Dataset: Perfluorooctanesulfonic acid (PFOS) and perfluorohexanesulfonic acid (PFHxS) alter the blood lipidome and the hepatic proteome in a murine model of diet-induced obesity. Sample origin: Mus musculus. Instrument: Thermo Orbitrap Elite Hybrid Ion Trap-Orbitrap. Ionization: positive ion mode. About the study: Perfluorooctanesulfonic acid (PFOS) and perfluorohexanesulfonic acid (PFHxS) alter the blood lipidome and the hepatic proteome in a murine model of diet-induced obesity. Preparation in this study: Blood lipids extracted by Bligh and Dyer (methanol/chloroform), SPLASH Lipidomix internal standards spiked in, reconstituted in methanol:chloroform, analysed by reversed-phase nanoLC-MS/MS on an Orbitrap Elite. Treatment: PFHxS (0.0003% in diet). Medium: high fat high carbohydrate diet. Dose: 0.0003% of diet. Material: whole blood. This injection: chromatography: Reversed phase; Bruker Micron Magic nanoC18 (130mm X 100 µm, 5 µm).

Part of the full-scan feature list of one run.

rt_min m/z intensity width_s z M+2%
24.47 957.547 1.2e3 18 - -
24.47 677.396 7.3e2 29 - -
24.47 615.260 6.8e2 18 2 -
24.51 562.343 9.2e3 17 2 -
24.51 564.290 4.6e3 18 2 -
24.51 431.225 2.9e3 12 - -
24.51 618.268 2.2e3 24 2 -
24.51 356.073 1.7e3 104 - -
24.51 604.800 1.6e3 18 2 -
24.51 602.322 1.5e3 27 2 -
24.51 585.295 1.4e3 20 - -
24.51 935.503 1.2e3 31 - -
24.51 979.530 9.7e2 50 - -
24.51 596.286 8.4e2 21 2 -
24.55 382.015 9.5e2 35 - -
24.55 469.329 8.4e2 52 - -
24.55 373.104 6.9e2 25 - -
24.55 572.276 6.6e2 8 - -
24.64 467.763 1.1e3 12 2 -
24.64 459.250 9.5e2 12 2 -
24.68 470.241 2.8e3 13 2 -
24.68 456.772 2.5e3 10 2 -
24.68 448.259 2.3e3 10 2 -
24.68 465.286 1.0e3 10 - -
24.68 958.551 6.9e2 36 - -
24.68 369.122 6.8e2 117 - -
24.72 469.106 7.0e2 19 - -
24.72 923.816 6.8e2 16 - -
24.77 589.312 1.3e4 19 2 -
24.77 578.321 1.2e4 16 2 -
24.77 607.308 1.2e3 57 - -
24.77 616.323 1.1e3 28 - -
24.77 392.288 6.8e2 59 - -
24.82 586.834 1.2e4 17 2 -
24.82 584.357 6.9e3 19 2 -
24.82 586.303 4.1e3 14 2 -
24.82 626.813 2.2e3 43 2 -
24.82 624.335 1.7e3 26 2 -
24.82 638.305 1.3e3 25 - -
24.82 594.289 6.8e2 19 - -
24.86 1001.574 9.9e2 53 - -
24.86 618.299 9.1e2 33 - -
24.86 629.291 7.0e2 46 - -
24.88 635.326 1.4e3 32 - -
24.88 413.077 1.1e3 65 - -
24.91 721.351 1.0e3 11 3 -
24.93 615.822 1.3e3 51 - -
24.93 640.281 1.3e3 46 2 -
24.93 607.810 9.3e2 33 - -
24.95 432.885 5.3e3 12 - -
24.95 428.891 3.3e3 10 - -
24.95 452.870 2.3e3 12 - -
24.95 450.873 1.2e3 16 - -
24.95 492.254 1.1e3 12 - -
24.95 657.841 9.3e2 44 - -
24.95 481.263 9.2e2 53 - -
24.95 612.861 8.7e2 10 - -
24.95 600.868 6.6e2 129 - -
25.03 478.785 1.2e3 10 - -
25.03 659.817 1.2e3 26 - -
25.03 470.272 8.9e2 13 - -
25.03 654.861 7.3e2 23 - -
25.08 600.334 1.2e4 17 2 -
25.08 807.459 7.0e2 13 - -
25.08 651.805 6.8e2 26 - -
25.10 608.847 1.2e4 17 2 -
25.10 611.325 1.0e4 19 2 -
25.10 606.370 7.8e3 17 2 -
25.10 608.317 2.8e3 17 2 -
25.10 646.348 2.0e3 15 2 -
25.10 637.835 1.9e3 21 2 -
25.10 649.328 1.2e3 17 - -
25.10 640.313 1.1e3 26 2 -
25.13 629.322 1.9e3 25 2 -
25.13 469.328 1.0e3 26 - -
25.13 373.105 7.6e2 36 - -
25.16 657.339 1.9e3 13 - -
25.16 662.294 1.3e3 25 2 -
25.16 660.318 7.9e2 25 - -
25.16 458.788 7.4e2 7 - -
25.16 659.286 7.0e2 20 - -
25.20 648.826 1.9e3 38 - -
25.20 651.303 9.4e2 10 - -
25.28 630.330 3.4e3 19 2 -
25.28 634.843 8.5e2 19 - -
25.28 662.827 7.4e2 38 - -
25.35 630.860 1.2e4 19 2 -
25.35 670.839 1.7e3 39 1 -
25.35 500.799 8.5e2 12 - -
25.35 514.267 7.4e2 18 - -
25.35 492.285 7.0e2 15 - -
25.37 633.338 1.0e4 21 2 -
25.37 628.383 8.9e3 15 2 -
25.37 651.335 2.5e3 30 2 -
25.37 659.848 1.9e3 30 - -
25.37 668.361 1.4e3 31 2 -
25.41 681.830 1.2e3 44 2 -
25.45 679.352 1.6e3 44 2 -
25.45 684.307 1.4e3 18 2 -
25.45 662.326 1.1e3 40 - -
